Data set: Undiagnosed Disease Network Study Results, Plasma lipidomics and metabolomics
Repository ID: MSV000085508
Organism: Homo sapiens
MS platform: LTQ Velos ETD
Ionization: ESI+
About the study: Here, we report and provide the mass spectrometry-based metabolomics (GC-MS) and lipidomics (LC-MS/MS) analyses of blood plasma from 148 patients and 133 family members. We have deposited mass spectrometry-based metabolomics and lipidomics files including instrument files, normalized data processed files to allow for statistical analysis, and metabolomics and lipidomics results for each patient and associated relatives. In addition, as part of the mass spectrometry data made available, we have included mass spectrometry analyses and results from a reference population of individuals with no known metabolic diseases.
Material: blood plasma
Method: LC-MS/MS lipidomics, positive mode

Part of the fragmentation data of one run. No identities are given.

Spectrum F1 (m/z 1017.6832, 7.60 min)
#mass/charge	int
184.073	100
496.339	28
104.107	16
522.355	7
478.328	5
125.000	2

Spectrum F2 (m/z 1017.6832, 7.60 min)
#mass/charge	int
522.329	100
496.320	99
625.430	51
478.305	17
504.341	12
679.359	9
510.336	8
536.359	7
958.667	3

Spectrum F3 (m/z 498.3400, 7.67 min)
#mass/charge	int
184.073	100
104.107	42
185.077	42
186.077	29
498.344	27
105.110	15
480.334	12
315.280	3

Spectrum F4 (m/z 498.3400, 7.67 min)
#mass/charge	int
480.401	100
479.423	70
184.114	28
185.109	11
104.112	9
186.109	6
478.520	6
105.089	4

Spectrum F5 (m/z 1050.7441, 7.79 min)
#mass/charge	int
184.073	100
104.107	57
529.398	48
522.355	47
523.358	11
530.402	10
504.344	9
511.388	9
185.077	4
258.110	3
125.000	3
105.110	2

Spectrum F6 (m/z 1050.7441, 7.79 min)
#mass/charge	int
522.394	100
529.423	97
625.468	43
632.553	41
511.447	16
504.388	15
528.740	8
536.406	7
543.462	6
631.714	3
523.423	3
991.745	2

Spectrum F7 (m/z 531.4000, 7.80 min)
#mass/charge	int
184.073	100
104.107	43
185.077	36
186.077	25
105.110	13
513.394	9
348.339	2
106.110	2
125.000	2

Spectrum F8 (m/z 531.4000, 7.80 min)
#mass/charge	int
513.442	100
512.469	62
184.071	26
185.058	12
186.043	5
511.421	4

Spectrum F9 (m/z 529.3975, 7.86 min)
#mass/charge	int
184.073	100
104.107	40
185.077	20
512.391	10
105.110	9
347.336	2

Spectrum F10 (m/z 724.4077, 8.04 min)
#mass/charge	int
707.600	100
706.574	90
689.360	58
663.565	47
594.320	44
593.531	38
665.486	36
621.380	25
592.520	25
618.280	22
664.573	22
367.316	21
551.471	21
716.448	20
690.801	19
671.569	18
623.675	17
636.522	17
591.396	17
603.306	17
650.464	16
667.532	16
521.336	15
480.290	15
363.160	15
321.232	14
395.308	14
643.470	14

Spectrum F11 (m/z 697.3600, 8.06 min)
#mass/charge	int
637.307	100
679.493	24
659.401	13
680.454	12
567.245	12
638.275	11
636.395	7
609.370	7
381.224	6
509.274	5
639.335	5
667.267	5
551.513	5
453.319	4
411.182	4
435.253	4
323.139	4
621.604	4
665.372	4
309.211	3
383.363	3
423.251	3
623.406	3
379.215	3
507.304	3
337.164	3
439.112	3
660.358	3

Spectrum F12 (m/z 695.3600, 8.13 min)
#mass/charge	int
677.479	100
565.368	42
635.549	40
678.607	35
183.986	34
637.472	34
607.456	25
451.437	25
687.080	22
409.328	19
351.116	18
495.389	17
479.288	16
251.232	16
509.022	15
579.365	15
363.308	15
481.347	14
493.444	13
405.435	13
507.215	13
619.674	13
663.491	12
621.595	12
391.317	12
537.333	12
379.216	12
435.260	11
